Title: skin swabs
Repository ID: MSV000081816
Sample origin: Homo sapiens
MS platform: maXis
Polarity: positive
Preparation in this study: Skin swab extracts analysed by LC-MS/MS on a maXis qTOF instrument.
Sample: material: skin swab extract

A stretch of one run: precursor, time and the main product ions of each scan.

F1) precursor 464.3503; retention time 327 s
strong (>30%): 226.216
medium (5-30%): 227.217 282.186 420.336
weak (<5%): 122.069 176.119 211.171 221.140 261.109 261.186 283.189 298.350 302.036 337.186 353.160 357.122 358.297 383.096 387.387 404.090 414.164 417.287 418.157 421.067 437.191 448.320 462.250 462.316

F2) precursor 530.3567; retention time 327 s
strong (>30%): 89.060 111.119 150.131 191.130 193.043 194.051 201.133 218.144 221.139 227.212 228.124 228.223 229.124 261.152 261.162 271.169 276.069 291.226 293.144 305.155 319.152 341.240 406.323 429.238 476.313 491.276 511.327 527.323

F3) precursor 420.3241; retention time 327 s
strong (>30%): 226.213 227.219 420.330
medium (5-30%): 163.014 199.158 238.173 246.144 254.961 306.147 313.177 341.199 359.215 360.225 361.974 372.307 380.131 381.034 382.202

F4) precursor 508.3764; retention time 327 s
strong (>30%): 226.214 508.383
medium (5-30%): 81.032 89.060 171.059 195.119 205.144 221.139 227.221 237.192 253.942 256.265 260.212 279.181 304.209 312.147 357.150 373.264 403.293 433.205 449.208 454.331 459.287 464.365 467.144 467.263 506.085 506.406

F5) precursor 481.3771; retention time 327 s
strong (>30%): 226.218 464.355
medium (5-30%): 93.070 103.076 172.109 177.130 195.137 215.182 227.216 238.226 252.155 278.196 283.179 287.207 302.997 331.285 355.262 364.216 370.246 402.230 415.327 419.313 435.230 447.340 459.280 465.371 466.356 479.270

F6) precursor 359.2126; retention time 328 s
strong (>30%): 341.210 342.212
medium (5-30%): 95.085 138.140 159.114 175.151 181.121 193.057 195.133 241.190 255.209 295.204 298.232 299.206 300.286 314.214 315.170 317.139 321.158 338.243 341.261 357.202 357.243 357.414
weak (<5%): 239.099

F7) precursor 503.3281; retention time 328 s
strong (>30%): 411.325 457.332
medium (5-30%): 163.144 187.148 188.152 189.163 203.179 235.169 247.169 393.311 397.305 412.330 439.317 458.332 485.328
weak (<5%): 173.128 175.147 179.109 201.160 205.158 228.186 237.160 237.182 287.191 394.310 413.311 421.297 459.331

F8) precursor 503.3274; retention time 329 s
strong (>30%): 411.324 457.330 458.335
medium (5-30%): 175.146 177.164 187.147 189.162 235.169 375.300 393.314 412.328 439.323 440.323 485.325
weak (<5%): 89.058 177.088 191.180 201.163 203.177 205.159 247.170 327.223 351.303 394.315 421.306 422.309 459.339 498.368

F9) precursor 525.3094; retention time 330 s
strong (>30%): 525.313
medium (5-30%): 106.102 153.088 170.103 173.133 178.116 193.086 216.184 219.131 228.118 272.219 315.045 322.272 323.279 340.029 341.247 373.200 412.337 422.243 457.334 458.336 459.274 477.571 483.319 489.372 505.318 523.350 523.595

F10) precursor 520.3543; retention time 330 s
strong (>30%): 457.330 458.338
medium (5-30%): 87.046 103.075 133.088 163.119 185.126 187.150 215.173 219.160 227.150 228.114 241.185 243.216 262.216 275.206 295.189 305.227 309.030 315.231 362.294 393.317 411.328 480.283 485.321 486.312 493.780 517.339

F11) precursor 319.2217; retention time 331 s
strong (>30%): 125.101 125.125 137.090 149.127 150.926 159.082 161.131 201.053 215.148 226.166 228.181 229.149 240.122 243.094 245.268 253.197 254.154 257.185 273.220 274.228 279.139 281.138 285.224 300.145 301.215 302.217 305.102 317.213

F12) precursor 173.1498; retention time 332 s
strong (>30%): 173.153
medium (5-30%): 89.058 93.068 103.077 117.090 130.086 131.932 139.109 149.942 155.970 158.117
weak (<5%): 90.901 155.103

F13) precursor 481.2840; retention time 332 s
strong (>30%): 131.086 177.112 177.164 191.038 214.175 221.130 228.110 291.101 299.198 307.205 437.307 479.239 479.276
medium (5-30%): 139.046 151.098 193.051 227.183 230.159 260.222 321.132 339.193 355.137 374.268 441.245 451.236 465.256 467.308 467.362

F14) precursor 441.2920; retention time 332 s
strong (>30%): 163.148 173.130 187.142 229.159 265.199 395.289
medium (5-30%): 79.068 101.098 111.120 156.085 161.130 174.130 175.109 201.171 219.154 264.065 267.165 282.121 282.225 286.192 287.191 316.183 324.189 335.233 359.252 369.294 379.237 399.161

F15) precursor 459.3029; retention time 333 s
strong (>30%): 395.294 441.300
medium (5-30%): 109.103 187.148 189.162 201.164 221.149 225.161 369.278 377.281 379.265 396.299 397.303 423.296 439.355 442.302 443.306
weak (<5%): 161.127 175.148 188.149 215.181 241.194 247.172 285.182 397.277 398.306 399.294 424.285

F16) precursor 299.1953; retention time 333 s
strong (>30%): 211.148 253.194 299.200
medium (5-30%): 155.084 159.116 197.131 199.144 239.143 254.199 281.186
weak (<5%): 104.071 107.085 115.074 131.084 133.103 143.084 152.059 156.091 167.082 168.093 169.100 171.118 173.134 183.119 212.154 239.238 255.207 271.216

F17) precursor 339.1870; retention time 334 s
strong (>30%): 321.182
medium (5-30%): 203.141 211.097 303.225 322.183 325.831 327.029 337.109
weak (<5%): 164.151 175.116 197.124 198.964 240.752 245.227 263.167 273.221 274.225 287.226 291.227 292.180 294.147 299.190 302.218 317.178 319.220 321.301 331.211 337.078

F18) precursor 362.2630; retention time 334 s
strong (>30%): 253.200 271.205 299.202 317.208 344.264
medium (5-30%): 107.085 147.113 158.060 184.125 189.160 190.132 193.132 197.191 205.157 210.137 227.179 247.163 276.243 281.198 283.170 301.174 303.230 316.184 318.200 329.184 346.185 360.148 360.251

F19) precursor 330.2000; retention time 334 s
strong (>30%): 174.997 199.151 223.063 277.221 283.175 330.203
medium (5-30%): 101.061 105.067 119.084 159.112 163.072 179.139 195.103 196.079 202.124 225.039 241.193 251.198 251.231 253.122 258.054 267.205 271.163 277.254 289.160 294.160 297.071 313.242

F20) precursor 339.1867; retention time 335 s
strong (>30%): 321.181 339.190
medium (5-30%): 109.101 147.122 165.127 173.134 217.149 235.238 248.181 257.224 273.206 301.210 303.192 303.228 304.225 313.190 321.249 322.182 323.196 337.229
weak (<5%): 233.067 234.235 235.060 281.132 293.243 317.283 321.935 332.192

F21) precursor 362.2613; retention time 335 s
strong (>30%): 257.227 299.197 303.231 362.264
medium (5-30%): 121.098 123.119 146.066 179.111 185.152 188.028 193.124 195.135 212.151 213.160 236.136 253.158 253.193 271.168 273.211 285.231 300.195 301.209 319.218 321.239 327.165 344.252 345.168 360.211

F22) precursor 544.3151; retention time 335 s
strong (>30%): 228.122
medium (5-30%): 177.087 183.124 197.185 218.152 219.166 227.122 229.120 275.160 283.185 285.187 319.232 324.249 336.231 339.187 411.261 470.330 486.347 506.121 508.923 521.509 523.270 524.132 532.753 536.673 540.358 541.344 542.354

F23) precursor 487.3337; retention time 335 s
strong (>30%): 441.336 487.336
medium (5-30%): 101.059 105.084 119.091 133.085 146.097 157.088 161.132 166.057 176.139 192.146 201.076 216.186 341.207 371.955 389.766 396.179 405.200 405.311 426.333 442.347 468.322 469.339 471.342 484.376 485.164 485.323

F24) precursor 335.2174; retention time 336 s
strong (>30%): 159.114 201.161 202.167 213.161 247.167 253.191 254.204 259.166 271.207 317.206 335.215
medium (5-30%): 133.100 143.085 145.102 157.100 161.132 167.107 194.156 199.158 203.141 205.121 223.153 243.211 249.154 289.219 299.203 301.207 333.206

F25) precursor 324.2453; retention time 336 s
strong (>30%): 324.246
medium (5-30%): 109.095 203.102 215.180 228.113 241.141 248.162 249.149 258.242 282.141 285.271 286.225 287.158 295.688 300.116 304.237 305.242 322.176 322.248
weak (<5%): 247.160

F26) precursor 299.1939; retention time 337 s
strong (>30%): 245.154 253.191 255.208 299.198
medium (5-30%): 104.069 113.056 123.116 133.097 147.113 190.047 191.110 193.122 199.145 211.149 239.176 239.231 240.228 253.245 255.177 259.166 264.197 281.172 297.174

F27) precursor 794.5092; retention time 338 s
strong (>30%): 87.044 154.996 191.109 205.919 213.107 217.123 237.078 307.266 344.008 452.976 475.760 513.319 546.400 575.475 622.438 624.462 662.444 702.241 707.462 732.358 755.924 757.473 790.488 790.999 791.906 792.532 792.575 792.738

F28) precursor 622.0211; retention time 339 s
strong (>30%): 619.423 622.027
medium (5-30%): 227.924 290.923 475.991 540.002 558.030 618.421 620.414
weak (<5%): 101.060 133.087 145.998 175.097 214.930 224.136 227.893 248.927 258.287 280.166 307.952 331.953 339.160 382.358 405.284 417.221 456.276 487.035 561.362

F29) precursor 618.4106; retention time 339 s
strong (>30%): 618.415
medium (5-30%): 616.460
weak (<5%): 119.088 182.972 193.049 203.048 206.144 248.133 250.135 254.143 257.136 270.231 280.192 283.182 285.164 288.892 296.080 299.205 324.220 341.213 393.960 446.260 477.983 506.601 517.165 530.163 599.440 616.341

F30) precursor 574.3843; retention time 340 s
strong (>30%): 574.393
medium (5-30%): 191.133 278.106 555.402
weak (<5%): 115.960 128.111 145.120 177.121 199.094 254.076 254.246 285.189 300.749 306.245 326.220 349.205 355.260 376.081 385.210 407.996 411.247 439.740 456.547 535.226 556.388 570.867 572.341 572.429

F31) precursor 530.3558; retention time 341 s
strong (>30%): 530.363
medium (5-30%): 87.047 115.077 145.041 177.113 205.140 210.124 228.121 287.205 416.272 453.327 456.322 486.169 511.377 528.426
weak (<5%): 117.055 153.047 175.135 191.125 217.143 274.194 285.281 293.691 322.190 485.310 488.198 527.290 528.534

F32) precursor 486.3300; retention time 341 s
strong (>30%): 89.064 101.059 115.073 133.082 175.116 177.111 187.109 189.146 197.124 209.151 221.163 223.177 235.150 239.165 293.118 314.174 329.240 331.696 334.120 347.046 371.164 403.162 429.238 436.785 438.330 447.105 467.315 467.358

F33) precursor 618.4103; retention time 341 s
strong (>30%): 315.195 618.417
medium (5-30%): 101.058 133.086 156.097 221.140 229.131 259.206 301.140 303.192 303.229 305.168 307.188 317.280 319.227 324.728 342.233 370.142 477.993 540.007 599.423 615.879 616.408 616.473
weak (<5%): 251.149 287.937 304.234 371.148

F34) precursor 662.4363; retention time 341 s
strong (>30%): 315.189 341.206 662.440
medium (5-30%): 129.088 195.167 209.128 228.117 301.153 319.227 323.234 335.140 337.181 342.206 343.222 345.226 347.223 348.214 348.245 349.002 349.184 382.237 383.233 386.114 403.136 556.671 634.383 646.411 660.517

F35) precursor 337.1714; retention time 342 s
strong (>30%): 337.175
weak (<5%): 141.122 153.093 159.112 163.112 165.133 165.177 167.115 169.100 173.131 187.098 193.119 211.144 244.206 249.142 271.197 271.211 273.221 275.231 289.212 290.230 291.225 299.014 301.218 319.223 321.235 335.141 335.224

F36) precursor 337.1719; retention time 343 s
strong (>30%): 337.175
medium (5-30%): 255.215 301.211 317.209
weak (<5%): 124.128 131.075 134.106 149.102 167.017 167.100 173.129 181.143 192.178 201.167 217.114 231.174 241.191 271.206 273.222 279.189 289.211 290.218 299.173 303.203 319.692 320.017 320.227

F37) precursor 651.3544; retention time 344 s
strong (>30%): 335.216 337.177 339.191 649.433
medium (5-30%): 89.058 89.071 90.060 102.064 133.085 177.112 188.096 228.164 262.160 265.161 273.216 303.164 317.212 318.163 338.168 338.190 359.212 395.262 397.245 469.289 574.388 643.925 646.890 649.629

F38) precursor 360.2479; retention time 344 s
strong (>30%): 135.081 162.004 163.074 183.200 191.957 198.863 208.092 215.148 240.233 245.229 250.082 253.192 256.223 284.253 311.180 314.091 315.184 317.206 318.290 319.220 340.300 343.189 358.260
medium (5-30%): 255.242 341.129 342.195 342.291 344.269

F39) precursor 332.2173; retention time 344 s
strong (>30%): 144.069 187.107 269.197 315.196
medium (5-30%): 133.099 149.090 151.085 151.109 161.095 172.032 188.110 199.110 211.147 223.063 256.041 267.224 273.153 277.236 278.217 280.072 285.180 287.197 308.221 316.195

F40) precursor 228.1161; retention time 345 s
strong (>30%): 228.120
medium (5-30%): 163.934 186.951 201.038 201.124
weak (<5%): 187.915

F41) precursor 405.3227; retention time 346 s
strong (>30%): 182.948 212.237 244.141 255.242 362.322
medium (5-30%): 89.060 105.068 113.056 133.085 148.979 177.110 180.106 185.132 197.188 249.033 256.242 257.131 273.212 305.109 305.235 357.191 358.284 363.236 363.326 367.254 389.215 403.160 403.237

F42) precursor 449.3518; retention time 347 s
strong (>30%): 109.074 223.175 226.229 240.226 255.243 333.160 406.355 407.349 428.165 429.292 432.333 449.354
medium (5-30%): 133.080 212.239 213.249 219.129 249.050 262.048 269.932 276.150 315.180 364.202 373.308 375.141 407.213 430.152 435.251 446.740

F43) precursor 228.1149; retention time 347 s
strong (>30%): 228.118
medium (5-30%): 116.970 183.119 191.012 191.173 217.085 217.118 223.150
weak (<5%): 113.963

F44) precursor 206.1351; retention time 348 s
strong (>30%): 206.138
medium (5-30%): 170.113 188.122
weak (<5%): 95.048 96.960 119.083 171.120 189.085 189.132

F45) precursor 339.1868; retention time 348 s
strong (>30%): 339.189
medium (5-30%): 169.021 223.149 305.164 337.103 337.233
weak (<5%): 107.049 117.069 149.126 175.145 189.041 209.111 213.169 280.199 292.201 295.201 298.163 300.203 304.241 305.206 318.318 319.902 321.007 337.177 337.317

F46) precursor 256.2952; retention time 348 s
strong (>30%): 85.063 88.028 97.066 104.961 145.100 167.143 173.132 199.142 220.211 246.110
medium (5-30%): 216.075 243.885

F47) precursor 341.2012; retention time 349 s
strong (>30%): 133.073 321.240 323.197 330.168 339.190
medium (5-30%): 207.116 218.169 228.114 240.233 258.244 275.230 301.220

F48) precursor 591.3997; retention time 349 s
strong (>30%): 319.224 591.407
medium (5-30%): 101.077 117.080 163.088 193.061 219.128 228.117 228.138 228.197 255.209 263.187 273.221 277.168 292.188 293.150 520.619 551.331 556.354 589.386 589.689
weak (<5%): 177.118 245.154 265.160 342.187 514.405 581.878 588.367

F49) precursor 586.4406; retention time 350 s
strong (>30%): 91.076 103.077 113.061 129.095 147.102 173.104 175.098 191.129 195.118 219.165 247.144 261.125 289.218 297.202 298.204 309.183 315.190 327.202 346.290 397.132 449.775 527.362 553.322 566.419 569.437 570.416 578.425 583.885

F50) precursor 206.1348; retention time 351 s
strong (>30%): 102.054 147.079 170.127 188.131 189.132
medium (5-30%): 90.945 90.997 103.072 183.177 188.002

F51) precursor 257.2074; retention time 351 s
strong (>30%): 89.060 95.086 119.097 175.145 181.158 201.193
